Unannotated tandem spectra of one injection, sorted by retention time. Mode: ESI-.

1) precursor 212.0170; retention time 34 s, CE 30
very strong (>50%)	148.112
strong (20-50%)	92.049 136.043 141.000 146.096 156.012
medium (5-20%)	212.013

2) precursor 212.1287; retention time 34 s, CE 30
very strong (>50%)	146.097 148.112
strong (20-50%)	92.049 136.043 141.000
medium (5-20%)	134.027 156.011

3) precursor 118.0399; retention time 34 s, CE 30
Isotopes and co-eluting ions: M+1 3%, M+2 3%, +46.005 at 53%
very strong (>50%)	91.029 100.925 118.040
medium (5-20%)	89.018

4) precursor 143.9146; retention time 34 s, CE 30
very strong (>50%)	99.925
medium (5-20%)	143.915

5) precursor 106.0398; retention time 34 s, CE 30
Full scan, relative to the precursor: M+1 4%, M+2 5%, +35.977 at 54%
very strong (>50%)	106.040
weak (<5%)	87.070 90.262 100.723

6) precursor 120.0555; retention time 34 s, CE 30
very strong (>50%)	120.056
weak (<5%)	91.613 112.681

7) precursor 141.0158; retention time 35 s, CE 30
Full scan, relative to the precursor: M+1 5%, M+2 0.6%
very strong (>50%)	122.063 141.019
strong (20-50%)	137.823

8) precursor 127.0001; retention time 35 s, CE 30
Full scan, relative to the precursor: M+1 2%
very strong (>50%)	70.948 76.390 92.214

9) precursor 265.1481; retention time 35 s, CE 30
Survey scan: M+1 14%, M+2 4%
very strong (>50%)	265.148
strong (20-50%)	96.959
weak (<5%)	215.882

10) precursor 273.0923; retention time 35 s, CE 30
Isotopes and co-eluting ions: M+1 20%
very strong (>50%)	93.033 273.093

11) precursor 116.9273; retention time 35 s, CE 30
very strong (>50%)	116.927
strong (20-50%)	99.925
weak (<5%)	73.028 90.009

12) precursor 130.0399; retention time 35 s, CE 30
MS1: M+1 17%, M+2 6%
very strong (>50%)	130.040
strong (20-50%)	89.013
medium (5-20%)	115.468 115.479 118.414

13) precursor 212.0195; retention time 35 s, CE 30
very strong (>50%)	148.112
strong (20-50%)	92.049 136.043 141.001 146.096 156.012

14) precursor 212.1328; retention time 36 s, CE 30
very strong (>50%)	148.112
strong (20-50%)	92.049 136.043 141.001 146.097 156.011
medium (5-20%)	134.027

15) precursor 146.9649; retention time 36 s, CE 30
very strong (>50%)	72.944 83.035 84.947

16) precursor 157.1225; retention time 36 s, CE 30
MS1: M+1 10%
very strong (>50%)	157.122
strong (20-50%)	113.925
medium (5-20%)	98.938 130.040
weak (<5%)	74.960 89.013 91.029 93.052 114.933 116.024

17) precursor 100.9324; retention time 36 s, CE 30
very strong (>50%)	99.925 100.932

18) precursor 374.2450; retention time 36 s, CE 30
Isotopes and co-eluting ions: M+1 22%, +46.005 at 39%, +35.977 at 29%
very strong (>50%)	374.245
weak (<5%)	374.101 374.131 374.156 374.331 374.357

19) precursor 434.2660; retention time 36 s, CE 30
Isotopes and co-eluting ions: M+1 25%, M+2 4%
very strong (>50%)	374.245
weak (<5%)	93.559

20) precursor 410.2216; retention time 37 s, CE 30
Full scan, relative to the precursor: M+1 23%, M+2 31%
very strong (>50%)	374.245
medium (5-20%)	103.133 246.127 304.244

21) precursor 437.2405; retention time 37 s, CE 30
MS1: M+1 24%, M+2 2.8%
very strong (>50%)	377.254
strong (20-50%)	375.250
medium (5-20%)	85.942 140.127 191.072 281.134 298.116 304.250 312.144 348.883 376.252 385.897 405.035

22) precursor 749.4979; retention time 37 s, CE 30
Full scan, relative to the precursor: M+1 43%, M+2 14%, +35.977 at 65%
very strong (>50%)	374.245
weak (<5%)	93.559

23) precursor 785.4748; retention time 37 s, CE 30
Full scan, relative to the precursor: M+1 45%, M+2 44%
very strong (>50%)	410.224
strong (20-50%)	102.889 220.765 289.759 452.695 468.258 495.852 650.018

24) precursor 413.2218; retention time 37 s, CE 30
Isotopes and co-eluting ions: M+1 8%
very strong (>50%)	212.951
medium (5-20%)	107.144 127.000 406.331

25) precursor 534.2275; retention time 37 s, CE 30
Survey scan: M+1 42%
very strong (>50%)	115.919 158.975
strong (20-50%)	100.932
weak (<5%)	88.983 179.967 190.062 240.981 244.767

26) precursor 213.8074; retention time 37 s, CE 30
very strong (>50%)	148.112
strong (20-50%)	92.049 142.996 146.096
medium (5-20%)	138.038 150.118 158.007

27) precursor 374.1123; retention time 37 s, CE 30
very strong (>50%)	374.245
weak (<5%)	374.129 374.156 374.332 374.355

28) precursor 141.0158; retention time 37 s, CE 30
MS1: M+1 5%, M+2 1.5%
very strong (>50%)	114.008 141.019
strong (20-50%)	109.662 138.566

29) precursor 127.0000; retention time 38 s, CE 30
very strong (>50%)	80.410 119.527

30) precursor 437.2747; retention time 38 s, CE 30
very strong (>50%)	377.253
strong (20-50%)	375.250 376.249
weak (<5%)	89.042 251.135 351.949

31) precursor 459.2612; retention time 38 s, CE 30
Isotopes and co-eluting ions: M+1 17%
very strong (>50%)	84.008
strong (20-50%)	220.745
medium (5-20%)	77.874 83.883 313.235

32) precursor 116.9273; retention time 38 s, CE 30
very strong (>50%)	116.927
strong (20-50%)	99.925
weak (<5%)	90.008

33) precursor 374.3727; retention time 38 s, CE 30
very strong (>50%)	374.245
weak (<5%)	374.132 374.156 374.359 374.390

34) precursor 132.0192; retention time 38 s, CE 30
very strong (>50%)	77.013 91.029
strong (20-50%)	102.954

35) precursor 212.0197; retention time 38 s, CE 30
very strong (>50%)	148.112
strong (20-50%)	92.049 136.043 141.001 146.096 156.011
medium (5-20%)	134.027

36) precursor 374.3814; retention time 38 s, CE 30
very strong (>50%)	374.245
weak (<5%)	374.101 374.131 374.332 374.357

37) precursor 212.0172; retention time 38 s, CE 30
very strong (>50%)	148.112
strong (20-50%)	92.049 136.043 141.000 146.096 156.012
medium (5-20%)	134.027 212.015

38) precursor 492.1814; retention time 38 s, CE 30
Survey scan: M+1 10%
very strong (>50%)	116.927
weak (<5%)	99.925 220.757 328.764 335.947 445.677

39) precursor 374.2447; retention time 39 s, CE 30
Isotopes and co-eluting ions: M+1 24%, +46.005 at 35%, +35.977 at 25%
very strong (>50%)	374.245
weak (<5%)	93.559

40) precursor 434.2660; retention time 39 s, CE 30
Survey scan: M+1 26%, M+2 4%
very strong (>50%)	374.245
weak (<5%)	93.559 213.746

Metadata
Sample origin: Homo sapiens
Mass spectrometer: Thermo Q Exactive HF hybrid Orbitrap
Preparation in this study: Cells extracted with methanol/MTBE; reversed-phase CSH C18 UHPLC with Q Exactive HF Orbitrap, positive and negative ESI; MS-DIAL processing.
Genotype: wild type
Treatment: fatty acid supplementation
Method: reversed phase C18, negative mode
Material: iPSC-derived cardiomyocytes
Mass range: lowmz
Time: 12 days
Dataset: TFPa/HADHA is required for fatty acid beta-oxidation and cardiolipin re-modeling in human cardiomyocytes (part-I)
